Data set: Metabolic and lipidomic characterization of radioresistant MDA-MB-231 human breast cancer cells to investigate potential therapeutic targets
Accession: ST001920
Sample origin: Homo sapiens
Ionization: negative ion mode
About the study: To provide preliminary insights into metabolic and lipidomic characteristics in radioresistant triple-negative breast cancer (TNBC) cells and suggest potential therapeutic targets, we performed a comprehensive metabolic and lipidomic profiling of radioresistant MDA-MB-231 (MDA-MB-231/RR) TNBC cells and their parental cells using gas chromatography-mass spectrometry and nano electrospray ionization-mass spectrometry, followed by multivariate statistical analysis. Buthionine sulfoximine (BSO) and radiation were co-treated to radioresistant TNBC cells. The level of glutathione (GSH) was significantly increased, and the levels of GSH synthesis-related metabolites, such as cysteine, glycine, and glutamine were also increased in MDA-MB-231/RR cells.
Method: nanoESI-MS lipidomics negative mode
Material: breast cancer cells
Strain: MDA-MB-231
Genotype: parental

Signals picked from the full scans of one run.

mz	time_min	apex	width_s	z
617.3	1.42	2.8e3	4	-
559.8	1.42	5.6e3	2	-
550.1	1.42	3.9e3	10	-
819.4	1.42	3.5e3	4	-
590.2	1.42	3.4e3	10	-
783.7	1.42	3.4e3	5	-
837.5	1.42	3.2e3	6	-
811.7	1.42	2.7e3	6	-
886.6	1.42	5.9e3	6	-
758.0	1.42	5.0e3	6	-
789.7	1.42	4.9e3	1	-
810.1	1.42	4.0e3	10	-
533.0	1.42	3.0e3	5	-
862.6	1.42	2.8e3	2	-
578.9	1.42	2.5e3	7	-
595.2	1.43	6.0e3	21	-
567.9	1.43	3.7e3	1	-
806.2	1.43	3.5e3	6	-
580.9	1.43	3.4e3	11	-
630.3	1.43	2.5e3	4	-
883.6	1.43	3.1e3	4	-
648.2	1.43	2.5e3	9	-
865.6	1.43	2.4e3	7	-
511.0	1.43	5.3e3	3	-
818.4	1.43	4.7e3	4	1
888.7	1.43	4.6e3	3	1
886.8	1.43	4.6e3	2	-
592.1	1.43	4.6e3	6	-
534.1	1.43	3.6e3	3	-
1062.8	1.43	3.0e3	9	-
538.2	1.43	6.1e3	11	-
539.0	1.43	6.0e3	7	-
748.6	1.43	5.5e3	7	-
718.6	1.43	4.7e3	2	-
834.5	1.43	3.4e3	3	-
632.8	1.43	3.2e3	13	-
512.1	1.43	3.1e3	7	-
791.6	1.43	2.7e3	3	-
1037.9	1.43	2.5e3	3	-
594.9	1.43	4.7e3	4	-
805.5	1.43	3.7e3	2	-
592.5	1.43	3.5e3	2	-
576.0	1.43	3.0e3	9	-
579.1	1.43	2.9e3	1	-
911.6	1.43	2.4e3	6	1
766.6	1.43	2.4e3	3	-
641.0	1.43	2.4e3	6	-
568.1	1.44	5.4e3	7	-
582.0	1.44	3.4e3	2	-
745.6	1.44	2.8e3	6	-
861.8	1.44	2.7e3	1	1
816.4	1.44	2.4e3	9	-
649.1	1.44	2.8e3	15	-
581.1	1.44	2.6e3	2	-
608.1	1.44	5.4e3	2	-
774.6	1.44	3.4e3	5	-
1065.1	1.44	3.3e3	28	-
1066.6	1.44	3.0e3	12	-
1038.7	1.44	2.9e3	4	-
508.0	1.44	2.7e3	10	-
783.5	1.44	2.6e3	2	-
745.6	1.44	2.5e3	4	-
643.1	1.44	2.4e3	2	-
560.4	1.44	4.8e3	2	-
569.2	1.44	2.8e3	9	-
619.1	1.44	2.3e3	3	-
1040.8	1.44	3.9e3	6	1
821.5	1.45	2.5e3	10	1
558.4	1.45	4.7e3	1	-
578.0	1.45	4.6e3	4	-
556.9	1.45	4.5e3	3	-
806.5	1.45	4.5e3	12	-
789.9	1.45	4.4e3	1	-
537.8	1.45	3.6e3	1	-
812.2	1.45	3.0e3	21	-
775.6	1.45	2.9e3	5	-
1038.3	1.45	2.6e3	3	-
640.0	1.45	2.4e3	8	-
863.7	1.45	5.0e3	1	-
792.5	1.45	2.7e3	8	-
746.6	1.45	2.5e3	4	-
749.5	1.45	2.4e3	6	-
790.6	1.45	4.0e3	6	-
579.1	1.45	3.2e3	12	-
609.7	1.46	5.5e3	8	-
608.0	1.46	5.3e3	3	-
834.4	1.46	3.8e3	9	-
862.6	1.46	2.4e3	3	-
789.1	1.46	4.7e3	1	-
567.0	1.46	4.4e3	7	-
540.2	1.46	3.6e3	9	-
859.6	1.46	2.8e3	9	-
512.2	1.46	2.7e3	1	-
616.0	1.46	5.3e3	8	-
594.9	1.46	4.9e3	2	-
761.7	1.46	4.4e3	3	-
593.5	1.46	3.7e3	2	-
630.9	1.46	3.3e3	3	-
577.2	1.46	3.0e3	5	-
576.2	1.46	3.0e3	1	-
638.1	1.46	2.3e3	11	-
596.3	1.46	5.3e3	3	-
812.6	1.46	3.3e3	5	1
549.2	1.46	3.3e3	12	-
888.6	1.46	3.3e3	3	-
1014.4	1.46	3.2e3	4	-
540.3	1.46	3.0e3	3	-
637.8	1.46	2.6e3	5	1
1065.9	1.46	2.6e3	3	-
1013.6	1.46	2.5e3	5	-
533.7	1.46	2.4e3	1	-
630.6	1.46	3.7e3	2	-
589.8	1.46	2.6e3	2	-
582.4	1.47	6.0e3	7	-
508.8	1.47	4.7e3	1	-
805.3	1.47	3.7e3	9	-
557.8	1.47	3.0e3	7	-
831.2	1.47	2.9e3	7	-
1062.5	1.47	2.9e3	16	-
508.2	1.47	2.6e3	3	-
838.7	1.47	2.5e3	1	1
635.0	1.47	2.4e3	6	-
1012.6	1.47	2.6e3	7	-
1040.5	1.47	3.3e3	12	-
774.4	1.47	3.3e3	8	-
750.7	1.47	2.9e3	1	-
1060.3	1.47	2.3e3	9	-
557.0	1.47	4.4e3	14	-
836.5	1.47	3.9e3	8	-
631.3	1.47	3.5e3	1	-
606.5	1.47	3.5e3	3	-
600.1	1.47	2.9e3	11	-
778.5	1.47	2.5e3	3	-
785.2	1.47	6.4e3	3	-
583.6	1.47	5.5e3	2	-
784.4	1.47	3.8e3	2	-
776.7	1.47	3.8e3	6	-
833.6	1.47	3.7e3	7	1
634.1	1.47	2.4e3	6	-
808.2	1.48	6.2e3	8	1
534.4	1.48	4.8e3	3	-
864.7	1.48	3.8e3	6	-
551.1	1.48	3.8e3	13	-
809.9	1.48	3.8e3	11	-
883.5	1.48	2.8e3	7	-
569.2	1.48	2.6e3	6	-
606.8	1.48	5.6e3	5	-
582.2	1.48	4.7e3	6	-
804.4	1.48	3.5e3	4	-
552.1	1.48	3.4e3	5	-
719.7	1.48	3.3e3	3	-
722.6	1.48	2.8e3	2	1
820.5	1.48	2.5e3	12	-
507.3	1.48	2.5e3	2	-
633.0	1.48	4.1e3	6	-
835.1	1.48	3.2e3	3	-
773.6	1.48	2.5e3	6	-
640.2	1.48	2.4e3	4	-
511.3	1.49	4.6e3	2	-
749.6	1.49	2.9e3	5	-
862.6	1.49	2.9e3	6	-
606.9	1.49	5.5e3	10	-
615.6	1.49	3.9e3	2	-
617.0	1.49	3.2e3	6	-
508.2	1.49	2.9e3	8	-
642.1	1.49	2.8e3	5	-
1061.5	1.49	2.5e3	4	-
612.8	1.49	4.9e3	14	-
635.3	1.49	2.9e3	2	-
634.5	1.49	2.8e3	26	-
775.8	1.49	2.4e3	1	-
633.5	1.49	2.3e3	3	-
552.6	1.49	2.4e3	1	-
578.1	1.49	5.9e3	12	-
560.4	1.49	5.4e3	4	-
790.4	1.49	5.2e3	5	-
818.4	1.49	4.8e3	5	-
568.4	1.49	4.0e3	1	-
784.0	1.49	4.0e3	9	-
837.5	1.49	3.4e3	5	-
889.7	1.49	3.2e3	2	-
590.7	1.49	3.1e3	5	-
1012.4	1.49	2.8e3	10	-
861.2	1.49	2.4e3	1	-
616.3	1.50	4.9e3	4	-
810.6	1.50	3.3e3	8	-
577.3	1.50	3.3e3	6	-
623.1	1.50	2.6e3	3	-
588.2	1.50	5.0e3	7	-
748.6	1.50	5.0e3	7	-
792.6	1.50	2.7e3	2	-
599.9	1.50	2.6e3	11	-
888.7	1.50	4.4e3	3	-
580.1	1.50	4.1e3	9	-
775.6	1.50	3.5e3	7	-
776.6	1.50	3.5e3	4	-
533.0	1.50	3.3e3	2	-
549.1	1.50	3.1e3	9	-
791.4	1.50	2.8e3	8	-
722.3	1.50	2.4e3	2	-
